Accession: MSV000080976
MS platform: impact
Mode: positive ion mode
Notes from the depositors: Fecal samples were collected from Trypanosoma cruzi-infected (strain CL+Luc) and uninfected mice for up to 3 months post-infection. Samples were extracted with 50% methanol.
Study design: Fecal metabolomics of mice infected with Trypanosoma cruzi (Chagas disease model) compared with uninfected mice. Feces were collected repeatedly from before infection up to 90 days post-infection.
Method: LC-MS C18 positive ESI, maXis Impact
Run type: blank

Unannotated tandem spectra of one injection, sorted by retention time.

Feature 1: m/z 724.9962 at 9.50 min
[
722.4916 <215>
721.9864 <417>
721.7433 <447>
721.4857 <201>
704.4668 <151>
261.1701 <141>
233.1804 <168>
203.1339 <450>
200.1239 <147>
175.1381 <195>
157.1269 <130>
145.0893 <145>
117.0977 <381>
87.0499 <999>
81.0361 <130>
]

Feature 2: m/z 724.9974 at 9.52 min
[
725.0038 <77>
722.4952 <64>
722.2424 <56>
721.9894 <114>
721.7341 <112>
721.4781 <117>
704.9680 <110>
704.4752 <227>
685.4564 <60>
684.9584 <66>
544.7051 <59>
417.2505 <67>
389.2532 <59>
359.2030 <87>
341.1955 <63>
320.8467 <58>
320.2211 <64>
261.1725 <123>
233.1774 <101>
204.1358 <67>
203.1305 <315>
175.1388 <124>
145.0911 <67>
117.0965 <288>
115.0809 <67>
88.0548 <56>
87.0499 <999>
81.0364 <70>
]

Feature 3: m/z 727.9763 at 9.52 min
[
727.9756 <999>
725.1605 <27>
710.7361 <24>
704.9985 <20>
704.4757 <48>
573.3679 <17>
505.3340 <17>
482.3109 <21>
475.2894 <20>
446.7240 <19>
417.2517 <20>
399.2341 <21>
261.1743 <25>
255.1651 <22>
233.1792 <24>
203.1306 <71>
200.1244 <37>
175.1362 <53>
145.0894 <17>
117.0967 <25>
115.0815 <26>
99.0859 <17>
87.0496 <285>
81.0368 <17>
]

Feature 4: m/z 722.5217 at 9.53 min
[
719.4716 <91>
704.4747 <74>
679.4504 <73>
533.3416 <81>
496.3205 <89>
475.2972 <91>
435.2615 <64>
417.2484 <124>
261.1758 <109>
233.1783 <93>
229.1452 <72>
203.1332 <228>
200.1263 <124>
175.1354 <180>
157.1273 <84>
145.0901 <128>
117.0971 <156>
99.0853 <70>
87.0508 <999>
59.0589 <61>
]

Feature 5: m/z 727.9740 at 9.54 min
[
727.9758 <999>
725.4949 <18>
709.4843 <19>
707.4689 <33>
705.4720 <18>
704.9761 <38>
704.4780 <73>
700.4730 <19>
685.2128 <23>
651.4268 <21>
649.4115 <26>
563.3745 <22>
533.3288 <21>
475.3015 <28>
417.2486 <33>
399.2387 <28>
341.2003 <35>
261.1761 <28>
203.1310 <41>
200.1269 <34>
175.1365 <18>
145.0901 <47>
117.0961 <43>
99.0837 <17>
88.0517 <26>
87.0506 <338>
81.0369 <35>
59.0557 <23>
]

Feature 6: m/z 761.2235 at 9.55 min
[
738.5121 <370>
737.5045 <840>
679.4662 <648>
621.4181 <712>
612.4155 <323>
583.3964 <502>
563.3781 <616>
554.8755 <321>
554.3743 <572>
525.3549 <877>
505.3371 <691>
496.8348 <466>
496.3319 <577>
467.8134 <378>
467.3092 <999>
447.2946 <859>
438.7917 <468>
438.2917 <838>
409.2700 <632>
389.2524 <812>
380.2512 <512>
351.2308 <377>
233.1768 <465>
186.1283 <577>
175.1374 <836>
157.1271 <450>
117.0956 <799>
99.0854 <395>
]

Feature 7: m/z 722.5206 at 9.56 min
[
720.9945 <56>
720.4885 <81>
707.4694 <56>
704.4735 <107>
675.4443 <55>
649.4244 <54>
591.3913 <56>
533.3309 <94>
417.2449 <114>
359.2017 <89>
261.1724 <68>
233.1825 <142>
229.1432 <77>
203.1342 <201>
200.1270 <75>
197.1198 <60>
175.1383 <64>
157.1264 <99>
145.0907 <120>
117.0971 <163>
115.0795 <80>
88.0547 <65>
87.0506 <999>
]

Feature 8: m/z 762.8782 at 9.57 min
[
738.5073 <350>
737.5035 <830>
679.4615 <909>
621.4214 <803>
583.3962 <395>
563.3826 <791>
554.3735 <580>
525.8507 <365>
525.3538 <732>
505.3352 <778>
496.8331 <433>
496.3336 <897>
467.8138 <483>
467.3113 <999>
447.2941 <922>
438.7962 <492>
438.2930 <903>
409.2703 <816>
389.2562 <735>
380.2479 <492>
313.2018 <394>
233.1795 <422>
186.1292 <622>
175.1366 <957>
157.1272 <448>
157.1087 <393>
117.0960 <991>
87.0503 <364>
]

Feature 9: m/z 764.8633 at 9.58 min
[
764.8628 <999>
737.5019 <143>
679.4603 <158>
621.4152 <108>
583.3980 <107>
563.3801 <115>
554.8774 <86>
554.3765 <150>
525.3528 <136>
505.3360 <174>
496.8351 <154>
496.3313 <180>
467.8160 <99>
467.3120 <251>
447.2966 <191>
438.7936 <134>
438.2921 <166>
409.2706 <170>
389.2536 <96>
380.2483 <140>
371.2454 <93>
351.2304 <81>
313.2015 <78>
233.1778 <76>
186.1286 <127>
175.1371 <132>
157.1266 <81>
117.0968 <152>
]

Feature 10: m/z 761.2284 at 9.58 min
[
738.5103 <313>
737.5035 <676>
679.4615 <559>
621.4223 <494>
612.4152 <303>
583.3973 <343>
563.3792 <632>
554.3727 <588>
525.8548 <367>
525.3528 <615>
505.3382 <415>
496.8351 <527>
496.3336 <810>
467.8132 <455>
467.3123 <799>
447.2950 <698>
438.7951 <544>
438.2916 <862>
409.7703 <296>
409.2707 <772>
389.2549 <476>
380.2521 <497>
313.2025 <327>
233.1798 <387>
186.1284 <360>
175.1375 <645>
157.1095 <320>
117.0960 <999>
]

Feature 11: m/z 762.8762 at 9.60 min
[
737.5024 <876>
679.4605 <666>
621.4186 <698>
583.3914 <377>
563.3768 <725>
554.3715 <415>
525.3528 <619>
505.3349 <875>
496.8331 <398>
496.3326 <861>
467.8112 <380>
467.3102 <878>
448.2992 <352>
447.2941 <736>
438.7927 <469>
438.2888 <624>
409.2702 <753>
389.2522 <722>
380.2484 <699>
351.2290 <334>
233.1783 <465>
186.1288 <400>
175.1380 <756>
157.1259 <468>
157.1101 <321>
117.0965 <999>
115.0799 <307>
108.0918 <334>
]

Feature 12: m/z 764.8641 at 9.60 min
[
764.8641 <999>
738.5060 <80>
737.5053 <141>
679.4601 <135>
621.4191 <135>
583.3928 <111>
563.3754 <89>
554.8749 <83>
554.3755 <187>
525.3546 <176>
505.3359 <151>
496.8327 <106>
496.3327 <217>
467.8111 <81>
467.3121 <246>
447.2929 <184>
438.7918 <98>
438.2912 <227>
409.7720 <75>
409.2705 <186>
389.2542 <135>
380.2493 <122>
313.2017 <80>
215.1489 <73>
186.1288 <122>
175.1383 <111>
157.1081 <91>
117.0964 <108>
]

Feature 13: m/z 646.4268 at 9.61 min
[
646.4318 <999>
644.7776 <39>
644.4388 <48>
644.0920 <38>
626.9244 <39>
623.9313 <41>
623.4534 <38>
157.1257 <170>
]

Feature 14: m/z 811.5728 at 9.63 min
[
795.5417 <199>
767.5077 <236>
679.4589 <169>
651.4350 <178>
593.3859 <184>
569.3839 <167>
540.3625 <209>
511.3350 <259>
505.3293 <178>
477.3027 <213>
467.3116 <264>
453.2973 <259>
447.2961 <176>
438.2881 <231>
424.2712 <216>
419.2654 <213>
409.2669 <180>
395.2541 <237>
291.2207 <173>
233.1780 <287>
215.1526 <189>
186.1279 <406>
175.1389 <379>
157.1260 <184>
117.0961 <999>
115.0802 <162>
99.0865 <290>
81.0373 <259>
]

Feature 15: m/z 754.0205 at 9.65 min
[
737.4979 <224>
679.4597 <182>
621.4188 <177>
563.3751 <202>
554.3781 <123>
525.3491 <220>
505.3362 <299>
496.8361 <121>
496.3348 <293>
467.8104 <141>
467.3120 <212>
447.2904 <281>
438.2874 <329>
409.2714 <289>
389.2514 <191>
380.2494 <183>
261.1731 <167>
233.1781 <221>
203.1324 <241>
200.1242 <139>
186.1314 <171>
175.1369 <547>
157.1257 <169>
117.0965 <553>
115.0802 <134>
108.0923 <149>
99.0865 <214>
87.0495 <999>
]

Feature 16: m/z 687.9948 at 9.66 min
[
686.4833 <139>
686.2299 <102>
685.9703 <177>
685.7950 <95>
685.7156 <283>
685.4667 <825>
685.2125 <999>
684.9641 <721>
684.7135 <87>
684.4628 <164>
674.6949 <76>
674.4624 <84>
673.9556 <88>
545.3685 <86>
518.3477 <81>
505.3287 <118>
389.2606 <88>
175.1373 <184>
157.1274 <284>
133.0874 <89>
117.0962 <180>
115.0818 <125>
99.0853 <86>
87.0538 <125>
]

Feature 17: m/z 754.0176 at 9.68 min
[
737.4925 <156>
733.4921 <167>
679.4700 <104>
621.4168 <135>
583.4049 <132>
563.3707 <137>
554.3677 <180>
525.3533 <156>
505.3355 <269>
496.3297 <144>
467.8095 <157>
467.3141 <246>
447.2975 <280>
438.2950 <254>
429.2875 <120>
409.2698 <141>
389.2521 <180>
380.2516 <138>
261.1751 <109>
233.1779 <226>
203.1315 <206>
175.1372 <278>
157.1269 <310>
157.1088 <175>
117.0964 <399>
115.0807 <185>
99.0847 <137>
87.0497 <999>
]

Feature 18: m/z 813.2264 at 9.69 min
[
813.2286 <999>
795.5422 <81>
767.5151 <74>
737.4990 <65>
679.4608 <73>
598.4036 <66>
540.3525 <67>
505.3374 <77>
482.3160 <73>
467.8119 <84>
467.3067 <68>
453.2934 <96>
447.2972 <104>
438.2916 <76>
433.2795 <69>
424.2755 <65>
419.2601 <73>
409.2670 <69>
395.2581 <90>
389.2514 <70>
244.1692 <91>
233.1826 <150>
186.1294 <88>
175.1372 <152>
157.1256 <85>
157.1097 <70>
117.0955 <177>
99.0866 <120>
]

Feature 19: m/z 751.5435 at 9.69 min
[
737.5092 <89>
733.4872 <118>
679.4670 <87>
621.4088 <81>
563.3774 <86>
506.3354 <76>
505.3308 <129>
496.3378 <72>
475.2953 <86>
447.2948 <132>
438.2889 <105>
409.2780 <73>
389.2562 <100>
380.2482 <106>
341.1995 <69>
291.2200 <117>
233.1764 <141>
215.1488 <71>
203.1326 <142>
200.1229 <101>
175.1376 <325>
157.1278 <147>
137.1109 <103>
117.0969 <374>
115.0796 <127>
108.0907 <172>
99.0864 <166>
87.0502 <999>
]

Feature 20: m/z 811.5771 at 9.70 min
[
795.5515 <225>
767.5078 <226>
737.5025 <377>
547.3682 <226>
540.3574 <422>
535.3435 <243>
505.3416 <273>
496.3350 <225>
438.2954 <235>
424.7774 <298>
424.2741 <265>
419.2654 <254>
409.2663 <237>
395.2549 <231>
389.2569 <273>
371.2435 <265>
313.2045 <251>
291.2208 <258>
233.1788 <428>
215.1495 <271>
186.1294 <293>
175.1378 <690>
157.1260 <256>
157.1084 <251>
117.0966 <999>
115.0797 <446>
108.0912 <430>
99.0865 <306>
]

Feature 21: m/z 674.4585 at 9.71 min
[
674.4587 <999>
652.9496 <128>
652.4509 <156>
651.4221 <125>
621.4164 <176>
612.4177 <156>
570.3678 <148>
569.3802 <173>
525.8564 <132>
525.3503 <181>
496.3350 <160>
467.3027 <122>
447.2943 <182>
438.7997 <141>
438.2896 <269>
431.2852 <115>
396.2420 <118>
389.2578 <120>
371.2450 <201>
351.2281 <133>
177.1184 <176>
175.1357 <192>
173.1022 <125>
157.1270 <393>
117.0958 <323>
108.0926 <150>
99.0852 <224>
87.0501 <190>
]

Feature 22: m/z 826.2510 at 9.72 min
[
811.5341 <484>
795.5417 <388>
753.4910 <268>
737.4989 <701>
679.4648 <404>
591.4036 <399>
583.3969 <348>
579.3686 <372>
563.3718 <271>
533.3481 <516>
505.3383 <327>
487.3230 <266>
475.3099 <393>
447.2973 <345>
438.2895 <343>
417.2697 <330>
409.2626 <321>
405.2441 <308>
291.2194 <266>
233.1797 <335>
186.1275 <523>
175.1377 <999>
157.1261 <789>
133.0837 <298>
117.0966 <853>
115.0823 <319>
99.0859 <484>
81.0375 <306>
]

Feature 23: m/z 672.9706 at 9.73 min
[
670.9454 <382>
670.4434 <494>
669.9342 <771>
669.4377 <999>
653.4395 <192>
652.9476 <164>
652.4406 <182>
628.4115 <163>
621.4213 <218>
612.4155 <176>
583.3906 <160>
563.3737 <179>
525.3506 <328>
496.3349 <260>
467.3195 <240>
454.2843 <218>
409.2730 <158>
396.2465 <195>
367.2283 <182>
363.2017 <158>
186.1275 <167>
158.1323 <163>
157.1268 <775>
137.1115 <236>
117.0966 <410>
115.0812 <267>
99.0864 <204>
87.0501 <344>
]

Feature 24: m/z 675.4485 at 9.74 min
[
675.4511 <999>
673.7051 <80>
673.4544 <58>
652.4412 <83>
641.9686 <42>
583.3938 <63>
554.8636 <42>
554.3748 <65>
548.3552 <45>
525.8536 <41>
525.3535 <51>
519.3356 <43>
487.3244 <54>
467.3189 <52>
460.2982 <40>
453.2995 <39>
447.2917 <44>
438.2925 <54>
429.2863 <51>
421.2532 <40>
233.1807 <52>
175.1399 <52>
158.1258 <44>
157.1275 <221>
117.0962 <86>
115.0811 <100>
99.0856 <57>
87.0518 <67>
]

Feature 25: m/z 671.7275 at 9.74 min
[
669.9333 <557>
669.4349 <999>
652.4513 <117>
628.4086 <79>
599.3858 <93>
548.8603 <74>
526.3588 <106>
525.8630 <89>
525.3578 <82>
505.3432 <125>
497.3251 <75>
467.8105 <77>
460.7985 <80>
454.2848 <86>
447.2975 <106>
438.7886 <116>
431.2898 <99>
409.2706 <114>
380.2487 <76>
371.2426 <103>
313.2037 <87>
233.1779 <110>
175.1412 <119>
157.1263 <278>
133.0908 <179>
117.0956 <279>
115.0811 <84>
87.0514 <87>
]

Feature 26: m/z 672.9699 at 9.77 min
[
670.9573 <160>
670.4427 <513>
669.9341 <999>
669.4377 <511>
652.9394 <167>
621.4275 <168>
612.4261 <217>
563.3724 <175>
519.3421 <190>
496.3344 <247>
490.3170 <156>
467.8156 <206>
446.2796 <176>
438.2915 <217>
409.2716 <363>
396.2477 <153>
389.2475 <252>
380.2536 <266>
363.2033 <157>
215.1631 <157>
177.1219 <211>
175.1367 <360>
157.1247 <508>
133.0930 <197>
117.0953 <500>
115.0813 <444>
99.0856 <187>
87.0522 <351>
]

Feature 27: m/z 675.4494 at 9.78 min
[
675.4476 <999>
673.7156 <120>
673.4568 <79>
652.4504 <90>
621.4223 <48>
599.9003 <52>
583.3987 <57>
548.3450 <49>
525.8560 <65>
525.3524 <99>
512.3268 <49>
497.3442 <48>
496.3304 <76>
467.3123 <94>
438.2975 <81>
409.7707 <47>
409.2786 <49>
402.2589 <54>
389.2527 <98>
380.2452 <74>
351.2274 <55>
197.1188 <48>
175.1366 <81>
157.1260 <142>
137.1125 <53>
117.0948 <46>
99.0875 <89>
87.0517 <56>
]

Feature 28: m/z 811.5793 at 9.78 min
[
795.5522 <273>
767.5202 <316>
737.4981 <323>
709.4675 <263>
679.4558 <294>
651.4262 <228>
621.4226 <367>
598.3976 <383>
593.3989 <249>
569.8788 <240>
525.3571 <238>
511.3330 <301>
505.3359 <240>
482.3210 <311>
477.3025 <303>
467.3103 <247>
453.2948 <470>
438.2877 <328>
424.2750 <395>
409.2707 <233>
389.2519 <319>
233.1793 <500>
175.1379 <999>
157.1256 <507>
117.0965 <725>
115.0801 <458>
99.0875 <360>
87.0497 <306>
]

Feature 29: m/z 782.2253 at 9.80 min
[
779.8757 <428>
779.5357 <688>
779.2014 <897>
778.8678 <653>
764.8658 <139>
764.5312 <254>
764.1965 <245>
737.4991 <193>
679.4614 <208>
621.4168 <159>
525.8505 <149>
525.3541 <152>
496.3322 <217>
467.3105 <274>
447.2988 <151>
438.2901 <216>
409.2755 <146>
389.2523 <190>
261.1726 <190>
233.1772 <237>
203.1308 <364>
186.1296 <321>
175.1370 <269>
157.1258 <137>
117.0955 <431>
115.0788 <136>
99.0852 <208>
87.0496 <999>
]

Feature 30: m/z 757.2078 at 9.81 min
[
738.5012 <250>
737.4997 <497>
679.4604 <493>
621.4208 <529>
583.3907 <237>
563.3770 <676>
554.3761 <362>
525.3527 <306>
505.3346 <720>
496.3316 <448>
467.8122 <266>
467.3104 <644>
447.2954 <678>
438.7900 <279>
438.2904 <540>
409.2694 <474>
389.2551 <532>
380.2487 <378>
233.1785 <608>
186.1285 <445>
175.1364 <836>
157.1275 <575>
157.1069 <317>
117.0964 <999>
115.0805 <487>
108.0917 <400>
87.0510 <376>
81.0375 <227>
]

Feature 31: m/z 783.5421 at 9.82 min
[
783.5407 <999>
779.8738 <278>
764.5276 <356>
764.1995 <262>
737.5020 <175>
679.4583 <166>
621.4182 <198>
583.3984 <205>
563.3791 <161>
554.3745 <170>
525.3500 <174>
505.3362 <251>
496.3312 <229>
467.3110 <277>
447.2949 <224>
438.2906 <362>
409.2686 <244>
380.2469 <166>
233.1759 <174>
203.1317 <322>
186.1276 <163>
175.1363 <265>
157.1265 <166>
145.0916 <161>
117.0952 <433>
115.0805 <162>
99.0852 <203>
87.0500 <975>
]

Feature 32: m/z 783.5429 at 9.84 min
[
783.5410 <999>
764.5247 <234>
764.1923 <152>
737.5015 <174>
679.4636 <190>
621.4166 <126>
563.3766 <150>
554.3770 <202>
525.3541 <159>
505.3376 <216>
496.3325 <238>
467.3095 <259>
447.2942 <214>
438.7929 <202>
438.2916 <415>
409.2723 <200>
389.2542 <205>
380.2493 <115>
371.2385 <118>
351.2254 <114>
313.2017 <113>
203.1325 <191>
200.1248 <163>
175.1378 <317>
157.1277 <116>
117.0955 <379>
99.0854 <190>
87.0501 <883>
]

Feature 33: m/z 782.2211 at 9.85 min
[
779.8716 <227>
779.5355 <377>
779.2020 <740>
778.8696 <466>
764.5323 <252>
737.5048 <143>
679.4594 <163>
621.4213 <217>
563.3817 <175>
554.3693 <152>
525.3517 <181>
505.3391 <224>
496.3371 <317>
467.3090 <299>
447.2952 <235>
438.2933 <183>
409.2697 <142>
389.2552 <170>
380.2434 <270>
233.1803 <214>
203.1306 <386>
200.1271 <225>
186.1292 <155>
175.1377 <352>
157.1266 <175>
117.0958 <528>
115.0807 <237>
87.0503 <999>
]

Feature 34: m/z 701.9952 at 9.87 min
[
700.4789 <245>
700.2188 <472>
699.9676 <871>
699.7215 <906>
699.4721 <999>
698.9570 <857>
698.4545 <584>
685.4598 <92>
681.9768 <116>
681.4645 <154>
612.4157 <95>
490.2964 <95>
489.3158 <104>
430.2961 <127>
369.7725 <96>
233.1766 <184>
226.9574 <170>
215.1676 <215>
158.1281 <93>
157.1258 <427>
117.0979 <322>
115.0842 <102>
99.0852 <193>
]

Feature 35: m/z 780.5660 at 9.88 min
[
778.8701 <999>
737.5026 <568>
679.4641 <622>
641.4332 <449>
621.4185 <485>
612.4123 <387>
583.3917 <339>
563.3748 <390>
554.8783 <375>
525.8545 <370>
525.3552 <936>
505.3378 <538>
496.3322 <674>
467.8110 <525>
467.3135 <578>
447.2930 <468>
438.2885 <524>
409.7768 <330>
409.2692 <688>
389.2538 <359>
371.2439 <304>
313.2046 <391>
233.1783 <632>
203.1320 <449>
175.1370 <727>
157.1270 <399>
117.0968 <849>
87.0503 <887>
]

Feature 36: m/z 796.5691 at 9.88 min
[
794.5051 <390>
793.4908 <496>
781.5342 <341>
737.5019 <354>
665.4398 <530>
621.4177 <301>
563.3775 <475>
549.3617 <307>
525.3539 <425>
518.3421 <399>
505.3277 <369>
489.3227 <304>
467.3146 <506>
447.2956 <403>
438.2933 <403>
433.2783 <322>
409.2722 <326>
402.2615 <298>
389.2534 <350>
380.2476 <413>
233.1793 <493>
186.1293 <310>
175.1375 <652>
157.1259 <427>
117.0952 <999>
108.0917 <325>
99.0857 <320>
87.0493 <350>
]

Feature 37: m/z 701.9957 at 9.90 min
[
700.4741 <357>
700.2262 <381>
699.9711 <770>
699.7259 <951>
699.5443 <112>
699.4672 <891>
698.9569 <999>
698.4565 <698>
685.2200 <127>
681.4524 <172>
675.9652 <109>
599.3958 <105>
563.3725 <125>
476.3014 <116>
447.2976 <130>
429.2860 <110>
389.2545 <124>
371.2483 <127>
313.2012 <126>
226.9566 <108>
215.1664 <232>
177.1223 <125>
158.1316 <229>
157.1266 <633>
117.0950 <232>
115.0795 <162>
99.0857 <278>
87.0513 <213>
]

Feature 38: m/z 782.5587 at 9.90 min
[
779.8741 <298>
779.5385 <765>
779.2040 <789>
778.8705 <439>
764.1948 <324>
737.5037 <540>
679.4630 <574>
621.4215 <414>
583.3966 <309>
563.3772 <330>
554.3683 <330>
525.3506 <496>
505.3386 <475>
496.8344 <368>
496.3350 <481>
467.8134 <343>
467.3131 <807>
447.2944 <590>
438.7921 <285>
438.2896 <565>
409.2707 <451>
389.2528 <617>
233.1801 <370>
203.1314 <335>
175.1351 <660>
157.1267 <438>
117.0965 <998>
87.0499 <999>
]

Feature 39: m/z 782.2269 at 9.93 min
[
779.5356 <617>
779.2084 <662>
738.5085 <267>
737.5065 <457>
679.4610 <509>
621.4171 <447>
583.3904 <327>
563.3766 <524>
554.8774 <342>
554.3753 <410>
525.3522 <380>
505.3381 <660>
496.8332 <282>
496.3283 <391>
467.8134 <410>
467.3092 <510>
447.2937 <475>
438.7918 <283>
438.2903 <510>
409.7738 <260>
409.2687 <551>
389.2511 <419>
380.2471 <305>
233.1791 <329>
186.1292 <305>
175.1374 <588>
117.0962 <806>
87.0503 <999>
]

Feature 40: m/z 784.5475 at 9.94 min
[
784.5439 <999>
782.8581 <300>
782.1929 <154>
764.5301 <221>
764.1927 <210>
737.5020 <220>
679.4625 <193>
621.4126 <191>
554.3757 <209>
525.8524 <194>
525.3552 <246>
505.3361 <207>
496.8348 <227>
496.3333 <275>
467.8101 <222>
467.3105 <378>
447.2919 <223>
438.7939 <174>
438.2910 <453>
409.7711 <206>
409.2685 <221>
389.2556 <246>
380.2506 <297>
175.1395 <183>
157.1264 <172>
157.1073 <159>
117.0958 <346>
87.0502 <392>
]

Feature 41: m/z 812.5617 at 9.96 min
[
795.5418 <149>
767.5040 <136>
737.5016 <278>
709.4729 <142>
651.4253 <175>
621.4174 <195>
554.3710 <174>
540.8589 <142>
540.3591 <230>
511.3400 <155>
505.3377 <174>
460.3046 <251>
447.2963 <187>
438.2893 <149>
424.2782 <168>
409.2691 <180>
395.2567 <209>
291.2216 <156>
261.1703 <154>
233.1781 <320>
203.1332 <424>
186.1266 <148>
175.1362 <390>
157.1278 <249>
137.1124 <144>
117.0957 <657>
115.0807 <224>
87.0500 <999>
]

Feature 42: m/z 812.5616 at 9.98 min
[
812.5654 <108>
737.5195 <112>
709.4725 <131>
651.4313 <123>
622.4255 <118>
593.3848 <114>
547.3663 <110>
540.3579 <112>
511.3373 <118>
505.3400 <109>
482.3211 <143>
467.3125 <193>
447.2965 <111>
438.2888 <110>
419.2719 <148>
409.2710 <178>
261.1732 <113>
233.1800 <214>
203.1332 <252>
200.1264 <112>
186.1295 <113>
175.1383 <188>
157.1264 <228>
145.0920 <136>
117.0967 <297>
115.0810 <139>
99.0864 <219>
87.0501 <999>
]

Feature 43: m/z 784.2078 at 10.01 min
[
784.2118 <999>
737.5034 <161>
679.4639 <168>
621.4202 <149>
583.3950 <143>
563.3816 <110>
554.3715 <181>
525.3542 <207>
505.3374 <179>
496.8361 <184>
496.3328 <267>
467.8126 <125>
467.3138 <298>
447.2935 <210>
438.7919 <119>
438.2896 <278>
409.2725 <201>
389.2549 <101>
380.2536 <113>
233.1779 <117>
215.1503 <116>
186.1281 <125>
175.1366 <151>
157.1261 <123>
117.0964 <225>
115.0815 <102>
99.0858 <107>
87.0507 <222>
]

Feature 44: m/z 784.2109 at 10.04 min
[
784.2130 <999>
738.5087 <87>
737.5056 <155>
679.4608 <153>
621.4252 <106>
612.4163 <99>
583.3975 <111>
563.3812 <134>
554.3748 <140>
525.8549 <136>
525.3546 <179>
505.3367 <150>
496.8356 <117>
496.3321 <258>
467.8174 <130>
467.3141 <226>
447.2969 <184>
438.7947 <111>
438.2919 <223>
409.2712 <282>
389.2538 <118>
380.2491 <121>
313.2019 <93>
215.1503 <103>
186.1299 <95>
175.1375 <111>
117.0964 <193>
87.0501 <109>
]

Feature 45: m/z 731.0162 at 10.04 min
[
728.9882 <327>
728.4962 <451>
728.2458 <203>
727.9804 <999>
727.4775 <853>
715.4711 <152>
710.9982 <203>
710.4963 <148>
688.7200 <162>
679.4668 <193>
641.4396 <157>
620.4006 <164>
525.3542 <157>
505.3104 <145>
447.2860 <131>
409.2677 <274>
291.2214 <136>
233.1787 <336>
226.9542 <253>
215.1669 <265>
188.1083 <145>
175.1364 <381>
158.1303 <152>
157.1276 <756>
133.0883 <184>
117.0992 <370>
115.0801 <158>
99.0870 <331>
]

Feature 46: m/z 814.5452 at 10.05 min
[
814.5369 <999>
813.0022 <69>
812.8938 <681>
812.7991 <63>
812.5618 <57>
764.5250 <61>
679.4772 <81>
583.3979 <74>
547.3649 <53>
511.3346 <66>
496.8351 <59>
489.3225 <57>
482.3192 <79>
467.3100 <60>
460.3193 <51>
438.2893 <56>
409.2717 <58>
373.2422 <65>
261.1758 <60>
233.1812 <72>
203.1317 <71>
186.1280 <56>
157.1253 <88>
157.1075 <55>
117.0962 <118>
115.0791 <65>
99.0873 <65>
87.0499 <190>
]

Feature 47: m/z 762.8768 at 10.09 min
[
738.5052 <357>
737.5019 <455>
679.4547 <576>
621.4141 <406>
563.3768 <391>
554.3779 <372>
525.8531 <335>
525.3527 <569>
505.3341 <645>
496.8333 <440>
496.3334 <999>
467.8068 <322>
467.3131 <661>
447.2957 <537>
438.7889 <257>
438.2908 <540>
409.7739 <266>
409.2680 <713>
389.2558 <338>
380.2454 <521>
273.1923 <270>
233.1781 <355>
186.1278 <296>
175.1352 <439>
157.1273 <305>
117.0965 <715>
108.0922 <355>
99.0849 <341>
]

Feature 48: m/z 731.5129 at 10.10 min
[
728.9946 <470>
728.7579 <351>
728.4875 <784>
728.2337 <247>
727.9861 <804>
727.4788 <215>
711.2227 <240>
705.4642 <206>
699.4821 <178>
686.4679 <178>
671.4573 <189>
612.4137 <210>
571.3640 <175>
525.3449 <167>
438.2891 <186>
408.2610 <167>
291.2184 <195>
233.1777 <251>
215.1698 <330>
177.1197 <169>
175.1382 <368>
157.1282 <999>
133.0869 <230>
117.0970 <613>
99.0853 <282>
87.0489 <267>
]

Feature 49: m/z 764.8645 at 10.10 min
[
764.8633 <999>
738.5002 <72>
737.4988 <154>
680.4687 <91>
679.4523 <137>
621.4102 <142>
563.3787 <90>
554.3704 <95>
525.8573 <95>
525.3517 <138>
505.3326 <118>
496.8367 <128>
496.3288 <162>
467.8163 <69>
467.3094 <161>
447.2938 <158>
438.7993 <80>
438.2899 <235>
409.7704 <105>
409.2704 <107>
389.2495 <71>
380.2450 <100>
331.2165 <80>
313.2008 <129>
233.1797 <161>
215.1469 <95>
175.1375 <183>
117.0965 <239>
]

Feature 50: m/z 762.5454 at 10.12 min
[
738.5142 <481>
737.5073 <811>
679.4634 <363>
621.4184 <903>
563.3769 <915>
554.8765 <450>
525.8592 <522>
525.3519 <426>
505.3326 <684>
496.8367 <344>
496.3319 <943>
467.3084 <729>
447.2962 <732>
438.7893 <650>
438.2948 <679>
409.2676 <611>
389.2530 <513>
380.2468 <759>
351.2303 <631>
342.2249 <363>
313.1989 <371>
233.1765 <650>
186.1294 <481>
175.1372 <821>
157.1272 <595>
137.1115 <359>
117.0941 <999>
99.0873 <549>
]

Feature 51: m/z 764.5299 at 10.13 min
[
764.5280 <999>
737.5013 <140>
679.4598 <106>
621.4160 <79>
583.3970 <99>
563.3823 <82>
554.3700 <69>
525.8549 <59>
525.3528 <83>
505.3383 <122>
496.8326 <111>
496.3321 <91>
467.3128 <142>
447.2928 <135>
438.2890 <154>
409.7721 <77>
409.2707 <132>
389.2513 <82>
380.2462 <65>
371.2435 <104>
313.2044 <56>
273.1884 <65>
247.8332 <57>
186.1294 <78>
175.1381 <117>
157.1272 <70>
117.0965 <127>
99.0852 <62>
]
